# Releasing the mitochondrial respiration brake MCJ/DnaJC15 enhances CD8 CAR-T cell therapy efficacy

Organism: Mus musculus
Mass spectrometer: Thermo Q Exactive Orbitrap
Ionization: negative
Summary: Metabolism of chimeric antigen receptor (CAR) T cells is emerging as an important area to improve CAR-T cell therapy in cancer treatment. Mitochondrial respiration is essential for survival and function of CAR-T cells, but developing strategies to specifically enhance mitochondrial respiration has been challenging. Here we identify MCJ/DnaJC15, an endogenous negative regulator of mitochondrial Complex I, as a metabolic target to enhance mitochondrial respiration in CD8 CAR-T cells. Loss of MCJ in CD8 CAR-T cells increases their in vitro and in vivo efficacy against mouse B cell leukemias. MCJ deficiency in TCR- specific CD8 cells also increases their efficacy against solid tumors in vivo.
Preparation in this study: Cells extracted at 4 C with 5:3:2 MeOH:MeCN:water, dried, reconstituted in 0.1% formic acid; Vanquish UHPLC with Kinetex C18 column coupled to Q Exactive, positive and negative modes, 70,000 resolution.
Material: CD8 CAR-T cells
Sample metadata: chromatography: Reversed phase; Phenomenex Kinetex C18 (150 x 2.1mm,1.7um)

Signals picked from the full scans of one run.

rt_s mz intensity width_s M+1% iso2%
41 486.898 1.3e5 2 - -
41 504.630 1.1e5 1 - -
41 560.591 1.1e5 1 - -
41 250.835 9.0e4 1 - -
41 562.588 8.4e4 1 - -
42 377.086 4.5e5 3 21 42
42 326.760 4.3e5 1 - -
42 328.757 3.4e5 2 - -
42 190.998 3.1e5 1 - -
42 140.994 3.0e5 2 - -
42 272.795 2.8e5 1 - -
42 146.947 2.6e5 2 - -
42 324.763 2.3e5 2 - -
42 284.775 2.1e5 2 - -
42 384.718 2.0e5 1 - -
42 190.002 1.9e5 1 - -
42 446.671 1.7e5 1 - -
42 349.069 1.6e5 2 - -
42 174.964 1.6e5 1 - -
42 502.633 1.6e5 1 - -
42 74.962 1.6e5 2 - -
42 386.715 1.5e5 1 - -
42 286.843 1.5e5 1 - -
42 157.863 1.5e5 3 - -
42 155.866 1.3e5 1 - -
42 153.869 1.1e5 1 - -
42 286.772 1.0e5 2 - -
42 344.731 9.2e4 1 - -
42 342.734 8.6e4 1 - -
42 500.635 8.2e4 1 - -
42 202.998 7.7e4 1 - -
42 166.833 5.8e5 3 - -
42 80.917 4.2e5 14 - -
42 154.881 2.1e5 2 - -
42 114.056 2.0e5 2 - -
42 108.902 1.5e5 2 - -
42 172.843 1.5e5 1 - -
42 159.845 1.3e5 2 - -
42 142.991 1.3e5 1 - -
42 282.778 1.0e5 1 - -
42 437.041 9.7e4 1 - -
42 327.823 6.1e4 1 - -
42 189.858 5.7e5 2 - -
42 387.114 3.9e5 3 - -
42 154.899 2.6e5 2 - -
42 220.856 2.6e5 2 - -
42 231.879 2.4e5 2 - -
42 156.896 2.1e5 2 - -
42 157.037 1.7e5 2 - -
42 341.109 1.7e5 3 - -
42 146.867 1.6e5 1 - -
42 262.784 1.3e5 1 - -
42 435.045 1.3e5 2 - -
42 267.856 1.2e5 1 - -
42 265.859 1.2e5 1 - -
42 303.823 1.2e5 1 - -
42 325.826 7.8e4 1 - -
42 262.856 7.7e4 1 - -
42 425.081 6.2e4 1 - -
42 160.038 6.2e4 2 - -
43 177.845 5.3e5 3 - -
43 188.972 4.6e5 5 - -
43 166.837 4.4e5 2 - -
43 229.882 4.3e5 2 - -
43 189.861 4.0e5 2 - -
43 259.816 4.0e5 1 - -
43 225.846 3.8e5 1 - -
43 299.829 3.0e5 1 29 94
43 263.852 3.0e5 1 - -
43 185.875 2.7e5 2 21 49
43 265.849 1.9e5 1 - -
43 230.883 1.6e5 1 - -
43 144.870 1.5e5 1 - -
43 338.715 9.5e4 1 - -
43 100.004 7.5e4 1 - -
43 179.842 5.0e5 3 - -
43 166.835 4.6e5 1 - -
43 112.052 1.9e5 1 - -
43 219.845 1.5e5 1 - -
43 191.858 1.4e5 2 - -
43 116.929 9.7e4 2 - -
43 128.881 2.1e5 1 - -
43 138.890 2.1e5 1 - -
43 138.892 2.0e5 1 - -
43 166.924 2.0e5 3 - -
43 136.910 2.0e5 1 - -
43 181.839 1.9e5 2 - -
43 178.943 1.4e5 3 - -
43 172.871 1.3e5 1 - -
43 226.996 1.3e5 4 - -
43 93.021 1.2e5 6 - -
43 185.866 6.0e4 2 - -
43 102.934 6.3e5 1 - -
43 148.919 5.0e5 2 - -
43 206.945 4.8e5 1 - -
43 210.005 4.4e5 1 - -
43 191.995 3.3e5 1 - -
43 204.944 3.2e5 2 - -
43 180.900 2.8e5 2 - -
43 146.961 2.7e5 2 - -
